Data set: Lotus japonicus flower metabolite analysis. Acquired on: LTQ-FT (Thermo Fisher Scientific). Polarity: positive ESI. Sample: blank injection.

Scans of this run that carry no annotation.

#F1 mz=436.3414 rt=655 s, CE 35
149.1005 = 25
278.9337 = 23
390.9408 = 1000

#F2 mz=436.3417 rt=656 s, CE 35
149.0100 = 33
390.9258 = 1000
391.9458 = 38

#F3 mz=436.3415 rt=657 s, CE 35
149.1130 = 29
390.9328 = 1000

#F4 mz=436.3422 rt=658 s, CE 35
149.0583 = 30
279.0884 = 21
390.9710 = 1000

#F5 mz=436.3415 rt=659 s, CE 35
149.0640 = 24
279.0959 = 23
390.9108 = 1000

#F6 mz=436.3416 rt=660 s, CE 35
149.0775 = 28
260.5540 = 22
390.9132 = 1000

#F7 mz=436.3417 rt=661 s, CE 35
149.1371 = 26
390.9319 = 1000

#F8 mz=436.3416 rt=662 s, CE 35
149.0500 = 29
390.9383 = 1000

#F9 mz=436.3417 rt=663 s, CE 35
149.1401 = 25
390.9534 = 1000

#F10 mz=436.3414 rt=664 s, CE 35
149.1396 = 30
279.0366 = 24
390.9227 = 1000

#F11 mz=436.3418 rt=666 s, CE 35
149.1201 = 32
279.0874 = 23
390.9224 = 1000

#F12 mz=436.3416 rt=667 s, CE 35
149.1090 = 29
279.0005 = 20
390.9453 = 1000

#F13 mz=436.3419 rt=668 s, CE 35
149.0948 = 30
390.9442 = 1000

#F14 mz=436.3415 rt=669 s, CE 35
149.0360 = 32
391.0048 = 1000

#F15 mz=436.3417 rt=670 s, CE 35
149.0772 = 34
390.9749 = 1000

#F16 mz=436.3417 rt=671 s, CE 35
149.0692 = 29
390.9762 = 1000

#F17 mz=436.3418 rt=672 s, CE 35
149.1629 = 27
260.5670 = 21
278.9291 = 20
390.9416 = 1000

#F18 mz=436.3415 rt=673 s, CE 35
149.0270 = 30
278.9979 = 24
390.9460 = 1000

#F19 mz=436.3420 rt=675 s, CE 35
149.1640 = 28
390.9189 = 1000

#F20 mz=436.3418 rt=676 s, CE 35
149.1476 = 29
279.0383 = 20
390.9605 = 1000

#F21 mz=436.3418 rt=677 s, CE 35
149.0539 = 25
278.9968 = 21
390.9755 = 1000

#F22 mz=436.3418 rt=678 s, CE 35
149.1244 = 31
260.5085 = 21
279.0740 = 20
390.9537 = 1000

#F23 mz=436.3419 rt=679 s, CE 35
149.1204 = 28
390.9756 = 1000

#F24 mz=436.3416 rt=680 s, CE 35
149.0507 = 27
279.0127 = 22
390.3881 = 121
390.9954 = 1000

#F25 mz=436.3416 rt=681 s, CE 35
149.0648 = 32
390.9085 = 1000

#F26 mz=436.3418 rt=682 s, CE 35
149.0687 = 35
279.0764 = 20
390.9201 = 1000

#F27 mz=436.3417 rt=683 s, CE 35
149.1642 = 28
390.9071 = 1000

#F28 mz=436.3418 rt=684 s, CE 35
149.0466 = 26
278.9441 = 21
390.9183 = 1000

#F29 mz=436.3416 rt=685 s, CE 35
149.0983 = 28
390.3847 = 74
390.9982 = 1000

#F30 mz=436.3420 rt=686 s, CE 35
149.0217 = 30
390.9661 = 1000

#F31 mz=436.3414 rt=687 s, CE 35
149.0927 = 30
278.9529 = 21
390.8948 = 1000

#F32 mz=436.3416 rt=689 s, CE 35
149.0169 = 30
279.0710 = 20
390.9376 = 1000
391.9140 = 23

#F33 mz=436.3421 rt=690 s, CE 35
149.1270 = 27
390.9405 = 1000
391.9034 = 29

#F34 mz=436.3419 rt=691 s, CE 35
149.1512 = 32
279.0118 = 23
390.9018 = 1000

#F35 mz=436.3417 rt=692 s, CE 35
149.0985 = 22
278.9798 = 24
390.9112 = 1000

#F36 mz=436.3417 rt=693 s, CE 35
149.1448 = 27
390.9443 = 1000

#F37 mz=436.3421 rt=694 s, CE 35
149.0341 = 30
390.9537 = 1000

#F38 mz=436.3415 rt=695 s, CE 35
149.1395 = 34
390.9316 = 1000

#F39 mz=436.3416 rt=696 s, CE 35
149.1323 = 31
390.9338 = 1000

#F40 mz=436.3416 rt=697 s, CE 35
149.0479 = 29
278.9773 = 21
390.9203 = 1000
391.9886 = 35

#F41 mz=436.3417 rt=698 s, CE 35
149.0373 = 29
278.8869 = 22
390.9534 = 1000

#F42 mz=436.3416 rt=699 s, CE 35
149.1063 = 27
278.9555 = 23
390.9359 = 1000

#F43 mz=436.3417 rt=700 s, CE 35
149.1527 = 32
278.9447 = 24
390.9674 = 1000

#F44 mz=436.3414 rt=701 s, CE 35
149.0490 = 28
278.8486 = 23
390.9536 = 1000

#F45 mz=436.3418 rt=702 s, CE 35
149.1670 = 26
390.9192 = 1000

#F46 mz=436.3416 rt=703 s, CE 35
149.0239 = 29
390.9355 = 1000

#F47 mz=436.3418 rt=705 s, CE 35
149.1210 = 28
279.0802 = 22
390.9565 = 1000

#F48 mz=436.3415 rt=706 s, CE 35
149.1171 = 29
278.8763 = 24
390.9560 = 1000

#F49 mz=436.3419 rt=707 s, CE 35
149.0635 = 30
390.9364 = 1000

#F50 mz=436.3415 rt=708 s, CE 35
149.0248 = 28
390.9630 = 1000

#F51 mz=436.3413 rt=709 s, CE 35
149.1623 = 39
278.9813 = 21
390.9751 = 1000

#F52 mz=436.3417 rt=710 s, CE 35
149.0328 = 34
278.9778 = 20
390.9486 = 1000

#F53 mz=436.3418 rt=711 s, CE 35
149.0379 = 31
390.9479 = 1000

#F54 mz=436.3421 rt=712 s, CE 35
149.0145 = 30
279.0333 = 23
390.9525 = 1000

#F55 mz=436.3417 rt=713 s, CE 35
149.1099 = 30
279.0257 = 23
390.9467 = 1000

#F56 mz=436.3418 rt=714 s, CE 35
149.0358 = 30
390.9755 = 1000

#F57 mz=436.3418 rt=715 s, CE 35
149.0213 = 26
390.9664 = 1000

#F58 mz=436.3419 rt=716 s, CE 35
149.0181 = 34
279.0900 = 21
390.9665 = 1000
391.8585 = 24

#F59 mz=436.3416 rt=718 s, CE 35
149.0471 = 33
390.9407 = 1000

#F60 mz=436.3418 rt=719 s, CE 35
149.1399 = 29
279.0761 = 28
390.9164 = 1000
